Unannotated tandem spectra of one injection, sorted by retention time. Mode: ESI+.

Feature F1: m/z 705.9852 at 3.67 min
m/z & abundance \\
201.8481 & 9 \\
277.0118 & 11 \\
307.0492 & 9 \\
367.1787 & 9 \\
371.9726 & 10 \\
375.1113 & 10 \\
393.2369 & 9 \\
408.9882 & 9 \\
417.9394 & 9 \\
423.2043 & 9 \\
447.9396 & 12 \\
469.4767 & 15 \\
513.0381 & 12 \\
514.8699 & 9 \\
538.9525 & 9 \\
540.5013 & 8 \\
566.5232 & 11 \\
576.8776 & 10 \\
602.0274 & 13 \\
623.1564 & 10 \\
623.9218 & 11 \\
635.9897 & 9 \\
644.0031 & 100 \\
645.0161 & 16 \\
645.2479 & 11 \\
646.0005 & 9 \\
667.5031 & 9 \\
685.9646 & 9 \\

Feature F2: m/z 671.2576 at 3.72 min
m/z & abundance \\
135.0065 & 11 \\
214.1457 & 9 \\
223.0283 & 9 \\
224.0667 & 10 \\
239.0833 & 9 \\
255.9572 & 9 \\
284.0147 & 8 \\
301.0873 & 9 \\
318.1183 & 8 \\
321.1284 & 9 \\
387.0693 & 10 \\
393.2962 & 11 \\
411.9841 & 9 \\
481.4624 & 13 \\
489.2491 & 10 \\
492.5297 & 8 \\
507.8988 & 9 \\
551.2985 & 22 \\
576.8777 & 10 \\
583.9305 & 10 \\
586.5352 & 8 \\
602.0112 & 8 \\
606.2914 & 10 \\
610.1050 & 8 \\
612.1812 & 8 \\
624.0411 & 8 \\
651.2678 & 9 \\
671.2513 & 100 \\

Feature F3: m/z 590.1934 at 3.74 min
m/z & abundance \\
132.9999 & 15 \\
179.0649 & 14 \\
243.0477 & 15 \\
245.1254 & 19 \\
264.1005 & 25 \\
284.0801 & 17 \\
299.0479 & 49 \\
301.0822 & 74 \\
303.0347 & 14 \\
306.1293 & 14 \\
309.1033 & 14 \\
317.0570 & 100 \\
319.1012 & 52 \\
321.1070 & 15 \\
343.1485 & 16 \\
345.0517 & 98 \\
345.2303 & 20 \\
346.0632 & 42 \\
346.1662 & 14 \\
364.0786 & 53 \\
365.0809 & 39 \\
366.0776 & 16 \\
415.1612 & 16 \\
528.2001 & 22 \\
542.1638 & 14 \\
543.1642 & 41 \\
544.1717 & 37 \\
546.1546 & 15 \\

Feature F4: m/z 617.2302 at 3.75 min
m/z & abundance \\
188.0631 & 15 \\
250.0819 & 28 \\
264.1150 & 17 \\
283.0740 & 67 \\
284.0755 & 16 \\
301.0858 & 100 \\
302.0896 & 40 \\
319.0962 & 89 \\
320.1028 & 16 \\
329.9547 & 17 \\
347.9652 & 16 \\
370.0714 & 16 \\
371.0659 & 16 \\
372.1283 & 23 \\
373.1073 & 74 \\
374.6991 & 17 \\
389.1016 & 16 \\
391.1145 & 79 \\
392.1118 & 22 \\
393.9677 & 19 \\
415.9672 & 15 \\
442.1089 & 16 \\
455.9827 & 24 \\
477.9877 & 36 \\
527.1916 & 28 \\
528.2119 & 20 \\
540.0040 & 40 \\
558.0151 & 33 \\

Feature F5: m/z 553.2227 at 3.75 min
m/z & abundance \\
152.0489 & 6 \\
162.0296 & 9 \\
180.0436 & 11 \\
236.0536 & 6 \\
245.1235 & 8 \\
264.1012 & 27 \\
267.1054 & 7 \\
281.1023 & 13 \\
289.0932 & 28 \\
290.0952 & 7 \\
306.1182 & 46 \\
307.1067 & 16 \\
309.0985 & 37 \\
310.1006 & 12 \\
315.1180 & 8 \\
325.1116 & 26 \\
327.1073 & 54 \\
328.1110 & 10 \\
369.1151 & 6 \\
370.1077 & 7 \\
371.1089 & 20 \\
460.1712 & 6 \\
513.2211 & 6 \\
533.2112 & 22 \\
534.2052 & 6 \\
550.2195 & 8 \\
551.2236 & 100 \\
553.2203 & 88 \\

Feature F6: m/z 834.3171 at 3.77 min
m/z & abundance \\
283.0742 & 23 \\
299.0475 & 51 \\
300.0471 & 17 \\
301.0538 & 12 \\
301.0831 & 23 \\
305.0890 & 11 \\
315.0631 & 17 \\
317.0570 & 43 \\
318.0586 & 12 \\
319.0657 & 11 \\
319.0945 & 39 \\
343.0524 & 9 \\
345.0507 & 70 \\
346.0656 & 86 \\
348.0522 & 15 \\
364.0793 & 100 \\
365.0908 & 11 \\
543.1721 & 29 \\
544.1730 & 17 \\
547.1830 & 15 \\
579.6628 & 11 \\
588.1622 & 11 \\
589.1740 & 17 \\
590.1890 & 65 \\
591.1923 & 33 \\
592.1794 & 13 \\
607.1688 & 12 \\
665.4941 & 11 \\

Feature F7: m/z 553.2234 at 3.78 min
m/z & abundance \\
120.0842 & 15 \\
162.0301 & 13 \\
245.1247 & 13 \\
261.1074 & 9 \\
264.1003 & 18 \\
279.1091 & 18 \\
283.0747 & 9 \\
289.0861 & 13 \\
290.0906 & 8 \\
306.1193 & 36 \\
307.1040 & 14 \\
308.1040 & 10 \\
309.0995 & 26 \\
310.1292 & 10 \\
313.1013 & 9 \\
325.1100 & 15 \\
326.1083 & 11 \\
327.1071 & 45 \\
328.1113 & 13 \\
359.1537 & 8 \\
371.1059 & 12 \\
460.1687 & 15 \\
462.1675 & 11 \\
467.1337 & 9 \\
505.2112 & 12 \\
533.2128 & 15 \\
551.2238 & 88 \\
553.2203 & 100 \\

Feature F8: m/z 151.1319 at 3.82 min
m/z & abundance \\
93.0815 & 4 \\
94.0671 & 11 \\
103.0526 & 6 \\
106.0644 & 5 \\
107.0718 & 12 \\
116.9299 & 4 \\
120.0810 & 15 \\
122.0976 & 10 \\
123.0663 & 7 \\
124.0131 & 6 \\
128.9842 & 5 \\
132.0001 & 9 \\
132.0376 & 7 \\
134.0957 & 24 \\
135.1040 & 100 \\
136.1083 & 18 \\
137.1096 & 5 \\
151.1291 & 27 \\

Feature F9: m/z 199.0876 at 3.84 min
m/z & abundance \\
91.0516 & 12 \\
95.0832 & 11 \\
105.0318 & 15 \\
106.0746 & 13 \\
109.9568 & 10 \\
112.9613 & 10 \\
119.0049 & 10 \\
131.0515 & 17 \\
144.0440 & 11 \\
144.0822 & 13 \\
145.0859 & 10 \\
147.0020 & 15 \\
153.1354 & 12 \\
154.0682 & 14 \\
155.0599 & 11 \\
156.9690 & 12 \\
158.9676 & 17 \\
159.0690 & 20 \\
170.0130 & 10 \\
170.0891 & 14 \\
171.1020 & 16 \\
174.0903 & 38 \\
181.0730 & 11 \\
181.9893 & 13 \\
182.0827 & 27 \\
197.0280 & 13 \\
197.1288 & 24 \\
199.0871 & 100 \\

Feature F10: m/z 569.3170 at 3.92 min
m/z & abundance \\
107.9646 & 2 \\
197.1258 & 2 \\
226.0161 & 2 \\
251.1497 & 2 \\
256.0844 & 2 \\
258.0085 & 4 \\
269.1093 & 3 \\
294.9579 & 3 \\
296.1692 & 2 \\
300.0658 & 3 \\
309.0610 & 3 \\
321.1710 & 3 \\
331.1011 & 3 \\
332.0941 & 3 \\
332.9578 & 3 \\
344.0409 & 3 \\
374.1212 & 2 \\
375.1034 & 3 \\
405.9910 & 3 \\
406.1353 & 2 \\
423.8267 & 3 \\
448.4919 & 3 \\
465.5605 & 3 \\
495.2229 & 3 \\
544.2739 & 2 \\
545.2679 & 4 \\
565.1027 & 2 \\
569.3137 & 100 \\

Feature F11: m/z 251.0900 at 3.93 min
m/z & abundance \\
105.0726 & 7 \\
111.0027 & 8 \\
133.0503 & 7 \\
143.0759 & 7 \\
151.1030 & 4 \\
158.9224 & 8 \\
159.0529 & 8 \\
170.0078 & 6 \\
173.0652 & 5 \\
191.0677 & 4 \\
201.0458 & 7 \\
203.0486 & 4 \\
203.1008 & 6 \\
204.9958 & 7 \\
206.9953 & 6 \\
210.1136 & 6 \\
213.1042 & 8 \\
218.9454 & 9 \\
234.1057 & 7 \\
234.9560 & 6 \\
235.1116 & 4 \\
249.1079 & 10 \\
251.0868 & 100 \\

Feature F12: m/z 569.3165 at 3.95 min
m/z & abundance \\
135.0041 & 7 \\
181.1400 & 10 \\
194.8801 & 7 \\
195.0024 & 10 \\
263.0033 & 8 \\
279.1190 & 9 \\
285.0620 & 7 \\
291.9749 & 7 \\
301.1424 & 10 \\
323.0068 & 8 \\
323.2286 & 8 \\
327.2196 & 7 \\
329.2207 & 10 \\
338.2735 & 8 \\
374.1905 & 10 \\
389.0803 & 8 \\
390.9590 & 7 \\
434.4756 & 7 \\
473.0623 & 7 \\
477.3182 & 9 \\
478.4929 & 9 \\
487.0371 & 10 \\
494.1783 & 7 \\
494.9041 & 7 \\
521.2930 & 8 \\
521.3248 & 9 \\
558.7246 & 11 \\
569.3135 & 100 \\

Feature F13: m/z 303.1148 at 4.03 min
m/z & abundance \\
105.0767 & 86 \\
110.0612 & 78 \\
121.0742 & 88 \\
128.0660 & 86 \\
130.0651 & 94 \\
133.1284 & 100 \\
136.0606 & 95 \\
140.1440 & 95 \\
147.1152 & 66 \\
158.8948 & 80 \\
171.0240 & 71 \\
179.0701 & 88 \\
194.0559 & 82 \\
194.9496 & 78 \\
197.1230 & 74 \\
199.0389 & 83 \\
200.1044 & 68 \\
205.1584 & 88 \\
233.1962 & 80 \\
241.9257 & 74 \\
249.0443 & 92 \\
265.1086 & 86 \\
267.0955 & 68 \\
282.1195 & 78 \\
283.1198 & 91 \\
284.1354 & 75 \\
285.2267 & 82 \\
303.1142 & 95 \\

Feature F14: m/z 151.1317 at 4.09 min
m/z & abundance \\
103.0506 & 8 \\
116.9320 & 9 \\
119.0657 & 6 \\
120.0826 & 26 \\
122.0924 & 7 \\
125.1103 & 5 \\
129.0679 & 7 \\
132.0025 & 16 \\
132.0788 & 9 \\
134.0968 & 37 \\
134.9417 & 8 \\
135.1041 & 100 \\
136.1087 & 12 \\
148.1089 & 6 \\
149.1206 & 8 \\
151.1297 & 32 \\

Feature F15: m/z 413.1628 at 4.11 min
m/z & abundance \\
113.9619 & 9 \\
145.0129 & 6 \\
153.9788 & 6 \\
169.0697 & 5 \\
172.0691 & 6 \\
184.1141 & 8 \\
197.0922 & 7 \\
222.0602 & 7 \\
223.0905 & 6 \\
231.1643 & 6 \\
245.9664 & 7 \\
253.9931 & 6 \\
274.8924 & 5 \\
289.1117 & 8 \\
317.2065 & 7 \\
322.1346 & 7 \\
324.0341 & 8 \\
326.9676 & 5 \\
328.9498 & 7 \\
351.1909 & 8 \\
359.2440 & 6 \\
362.1898 & 15 \\
362.6850 & 10 \\
365.0840 & 6 \\
400.1057 & 6 \\
410.6583 & 6 \\
411.1433 & 10 \\
413.1571 & 100 \\

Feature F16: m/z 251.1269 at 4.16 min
m/z & abundance \\
92.0589 & 7 \\
109.0633 & 9 \\
116.9492 & 7 \\
137.0606 & 8 \\
150.9464 & 10 \\
162.0359 & 13 \\
163.1096 & 13 \\
165.1106 & 9 \\
180.1636 & 6 \\
189.1205 & 8 \\
194.9440 & 7 \\
200.0396 & 10 \\
205.0813 & 8 \\
205.1141 & 7 \\
207.0038 & 7 \\
208.1393 & 6 \\
209.1109 & 9 \\
211.0638 & 6 \\
211.1486 & 14 \\
212.0566 & 7 \\
221.0649 & 9 \\
230.9858 & 6 \\
231.0931 & 8 \\
232.9408 & 7 \\
233.1107 & 10 \\
235.7895 & 7 \\
249.1133 & 14 \\
251.1255 & 100 \\

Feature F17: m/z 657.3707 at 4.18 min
m/z & abundance \\
183.1059 & 3 \\
198.9686 & 3 \\
226.9535 & 3 \\
236.1747 & 3 \\
243.0660 & 3 \\
249.0692 & 3 \\
269.0863 & 4 \\
276.0749 & 4 \\
315.1080 & 3 \\
323.9660 & 5 \\
340.0326 & 3 \\
349.1203 & 3 \\
369.9599 & 3 \\
376.0598 & 3 \\
388.9702 & 3 \\
390.0503 & 3 \\
393.2918 & 3 \\
395.4457 & 4 \\
396.9986 & 3 \\
401.2648 & 3 \\
413.2571 & 4 \\
464.9851 & 3 \\
475.5196 & 3 \\
498.6787 & 3 \\
520.2028 & 3 \\
654.4078 & 4 \\
655.3008 & 3 \\
657.3643 & 100 \\

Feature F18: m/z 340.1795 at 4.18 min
m/z & abundance \\
105.0304 & 11 \\
158.9223 & 8 \\
163.0788 & 7 \\
169.0309 & 8 \\
174.0641 & 9 \\
177.0597 & 7 \\
178.9981 & 10 \\
188.1027 & 8 \\
190.0511 & 8 \\
196.0737 & 8 \\
201.9327 & 10 \\
210.0991 & 9 \\
212.9037 & 7 \\
217.0471 & 7 \\
223.8610 & 9 \\
234.1269 & 7 \\
242.9295 & 10 \\
265.1020 & 6 \\
265.1765 & 7 \\
269.0602 & 7 \\
279.0756 & 8 \\
297.0636 & 9 \\
319.0878 & 9 \\
324.2204 & 7 \\
337.6685 & 19 \\
338.1081 & 11 \\
338.3367 & 7 \\
340.1758 & 100 \\

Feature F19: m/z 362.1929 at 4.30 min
m/z & abundance \\
131.0014 & 8 \\
144.9579 & 10 \\
149.0232 & 9 \\
163.0798 & 8 \\
164.0868 & 7 \\
166.0839 & 10 \\
174.9002 & 7 \\
186.0016 & 6 \\
207.9729 & 6 \\
219.1340 & 6 \\
226.9806 & 7 \\
229.9949 & 11 \\
235.0751 & 7 \\
244.0041 & 6 \\
277.2005 & 9 \\
284.0817 & 6 \\
295.1939 & 6 \\
298.9568 & 10 \\
311.9367 & 6 \\
321.1140 & 7 \\
322.1562 & 6 \\
328.2645 & 8 \\
329.0042 & 7 \\
338.9987 & 8 \\
339.9337 & 6 \\
350.1216 & 9 \\
359.0593 & 6 \\
362.1911 & 100 \\

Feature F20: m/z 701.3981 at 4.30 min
m/z & abundance \\
168.0002 & 5 \\
217.0502 & 6 \\
279.0226 & 6 \\
281.2777 & 7 \\
284.0952 & 8 \\
284.1354 & 8 \\
309.1171 & 5 \\
316.0946 & 5 \\
323.1750 & 5 \\
360.1236 & 5 \\
373.9211 & 5 \\
451.5360 & 5 \\
464.8867 & 5 \\
466.9272 & 5 \\
488.9585 & 6 \\
493.5017 & 7 \\
498.0704 & 10 \\
546.9470 & 5 \\
549.0528 & 5 \\
560.4431 & 5 \\
578.9730 & 7 \\
598.9971 & 6 \\
602.0403 & 7 \\
611.0391 & 7 \\
622.0322 & 9 \\
644.0073 & 51 \\
656.3052 & 5 \\
701.3896 & 100 \\

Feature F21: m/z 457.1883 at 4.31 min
m/z & abundance \\
120.0472 & 10 \\
145.0157 & 10 \\
156.8867 & 9 \\
196.1602 & 11 \\
233.0047 & 11 \\
239.1724 & 11 \\
248.0779 & 9 \\
277.1078 & 11 \\
388.0290 & 11 \\
392.6884 & 10 \\
405.8548 & 11 \\
406.2148 & 27 \\
406.7106 & 16 \\
407.2170 & 20 \\
410.0513 & 12 \\
414.1924 & 10 \\
417.2130 & 14 \\
419.2178 & 10 \\
421.9851 & 12 \\
440.5116 & 9 \\
443.1931 & 10 \\
454.1740 & 26 \\
454.2942 & 9 \\
454.6805 & 19 \\
454.9934 & 11 \\
455.1760 & 10 \\
455.6729 & 10 \\
457.1873 & 100 \\

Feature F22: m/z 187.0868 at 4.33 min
m/z & abundance \\
107.0464 & 10 \\
110.9755 & 11 \\
117.0581 & 11 \\
118.9550 & 11 \\
119.0484 & 11 \\
120.0416 & 10 \\
125.0680 & 10 \\
126.9760 & 11 \\
128.9836 & 17 \\
129.9739 & 11 \\
131.0561 & 11 \\
133.0435 & 14 \\
134.0946 & 12 \\
139.9956 & 10 \\
143.9557 & 11 \\
146.0622 & 12 \\
146.9972 & 11 \\
149.1183 & 21 \\
153.0739 & 11 \\
159.0903 & 10 \\
160.0751 & 10 \\
161.0571 & 12 \\
163.9084 & 10 \\
169.0750 & 10 \\
171.1021 & 12 \\
177.0730 & 12 \\
183.1303 & 10 \\
187.0866 & 100 \\

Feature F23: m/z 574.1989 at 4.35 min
m/z & abundance \\
142.9355 & 9 \\
180.9659 & 8 \\
289.0238 & 8 \\
307.1537 & 8 \\
323.0999 & 8 \\
328.1779 & 11 \\
329.1485 & 8 \\
331.1053 & 9 \\
344.9608 & 11 \\
347.1784 & 8 \\
349.1139 & 8 \\
364.1151 & 8 \\
378.1392 & 8 \\
454.2465 & 8 \\
468.1751 & 12 \\
511.2050 & 10 \\
523.2236 & 32 \\
523.7294 & 18 \\
524.2077 & 10 \\
524.2553 & 9 \\
524.7065 & 8 \\
524.7397 & 9 \\
533.3625 & 8 \\
571.1871 & 17 \\
571.6932 & 8 \\
572.1899 & 9 \\
572.6732 & 9 \\
574.1931 & 100 \\

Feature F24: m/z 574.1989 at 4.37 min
m/z & abundance \\
144.0774 & 15 \\
189.0402 & 10 \\
251.1245 & 10 \\
251.1529 & 12 \\
266.1173 & 13 \\
295.1084 & 14 \\
325.9716 & 10 \\
328.9969 & 18 \\
331.0359 & 14 \\
338.9437 & 12 \\
339.0756 & 12 \\
343.9671 & 13 \\
345.1345 & 12 \\
414.7961 & 18 \\
441.7195 & 12 \\
455.5411 & 13 \\
469.4721 & 11 \\
471.2115 & 13 \\
491.7612 & 18 \\
510.1166 & 11 \\
523.2196 & 37 \\
523.7313 & 35 \\
524.1605 & 11 \\
532.2692 & 12 \\
534.7054 & 17 \\
540.2143 & 12 \\
572.1902 & 12 \\
574.1910 & 100 \\

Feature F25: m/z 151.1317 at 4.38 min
m/z & abundance \\
54.9645 & 5 \\
106.0070 & 4 \\
109.0322 & 4 \\
110.0090 & 5 \\
111.0111 & 5 \\
117.0525 & 5 \\
117.0719 & 8 \\
118.0667 & 8 \\
120.0787 & 17 \\
122.0990 & 12 \\
132.0021 & 12 \\
132.0376 & 8 \\
134.0024 & 5 \\
134.0976 & 37 \\
135.0573 & 5 \\
135.1026 & 100 \\
136.1094 & 18 \\
149.1182 & 5 \\
151.1307 & 18 \\

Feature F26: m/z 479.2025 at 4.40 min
m/z & abundance \\
126.9782 & 9 \\
149.0380 & 11 \\
223.0519 & 9 \\
234.0753 & 10 \\
239.0093 & 8 \\
285.1292 & 10 \\
309.0366 & 10 \\
313.1132 & 10 \\
327.2377 & 10 \\
338.9071 & 10 \\
348.6645 & 11 \\
365.1375 & 9 \\
385.2740 & 8 \\
388.1270 & 9 \\
392.1759 & 8 \\
428.2298 & 34 \\
428.7283 & 17 \\
429.2384 & 8 \\
434.0900 & 8 \\
436.2073 & 11 \\
436.7187 & 11 \\
439.2301 & 13 \\
440.0063 & 9 \\
440.4656 & 8 \\
446.4797 & 10 \\
476.1920 & 31 \\
476.6906 & 18 \\
479.1985 & 100 \\

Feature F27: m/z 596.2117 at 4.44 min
m/z & abundance \\
142.9450 & 11 \\
181.8961 & 8 \\
197.0280 & 10 \\
209.1283 & 11 \\
212.9851 & 8 \\
221.9921 & 8 \\
233.0716 & 8 \\
327.1441 & 9 \\
329.1738 & 9 \\
353.1406 & 8 \\
370.0022 & 8 \\
375.9018 & 8 \\
447.0307 & 10 \\
450.2217 & 9 \\
451.0075 & 9 \\
493.1127 & 10 \\
535.1474 & 8 \\
535.5803 & 8 \\
536.7368 & 11 \\
545.2437 & 27 \\
545.7407 & 32 \\
546.2361 & 9 \\
546.3607 & 9 \\
549.1927 & 8 \\
577.3173 & 8 \\
589.2081 & 9 \\
593.1926 & 17 \\
596.2084 & 100 \\

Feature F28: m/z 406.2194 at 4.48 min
m/z & abundance \\
133.0825 & 4 \\
134.0923 & 4 \\
136.0722 & 4 \\
144.0798 & 4 \\
166.0864 & 4 \\
185.1069 & 4 \\
209.9839 & 5 \\
243.0941 & 4 \\
249.1133 & 4 \\
258.9420 & 3 \\
273.9595 & 4 \\
276.0949 & 3 \\
289.1457 & 4 \\
298.1590 & 3 \\
298.6713 & 3 \\
315.2424 & 3 \\
322.8889 & 4 \\
348.1061 & 4 \\
364.9207 & 4 \\
379.1817 & 4 \\
382.9999 & 4 \\
390.1763 & 3 \\
395.2283 & 4 \\
403.7152 & 11 \\
404.1486 & 4 \\
404.2126 & 3 \\
404.3166 & 3 \\
406.2164 & 100 \\

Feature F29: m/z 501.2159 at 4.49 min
m/z & abundance \\
199.1315 & 6 \\
236.9646 & 7 \\
239.0893 & 6 \\
251.0836 & 8 \\
264.9499 & 9 \\
272.9097 & 7 \\
287.2064 & 7 \\
294.9409 & 7 \\
326.1549 & 7 \\
334.9727 & 8 \\
348.6707 & 8 \\
370.6686 & 8 \\
387.6605 & 9 \\
407.2351 & 7 \\
410.7165 & 6 \\
417.1625 & 6 \\
438.2255 & 6 \\
441.7321 & 6 \\
450.2404 & 31 \\
450.7430 & 6 \\
451.2471 & 10 \\
454.1786 & 6 \\
458.2296 & 15 \\
458.7154 & 7 \\
482.5545 & 6 \\
498.1975 & 14 \\
498.7172 & 9 \\
501.2101 & 100 \\

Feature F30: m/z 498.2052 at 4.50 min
m/z & abundance \\
170.0182 & 45 \\
189.0430 & 48 \\
196.0850 & 29 \\
211.9901 & 28 \\
225.1075 & 31 \\
259.0965 & 34 \\
277.1011 & 30 \\
287.0749 & 30 \\
293.9710 & 31 \\
304.1094 & 27 \\
312.1687 & 29 \\
325.3898 & 36 \\
331.8911 & 28 \\
347.8871 & 27 \\
349.0387 & 27 \\
365.1374 & 29 \\
369.1682 & 29 \\
374.0981 & 32 \\
379.2042 & 27 \\
407.1949 & 36 \\
414.1923 & 34 \\
436.0410 & 30 \\
450.2479 & 68 \\
450.7379 & 62 \\
458.2083 & 35 \\
458.2467 & 37 \\
459.2142 & 28 \\
498.2083 & 100 \\

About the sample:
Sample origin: Streptococcus infantis
Acquired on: maXis
Material: biofilm extract
Title: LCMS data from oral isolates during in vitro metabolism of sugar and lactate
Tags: oral bacteria
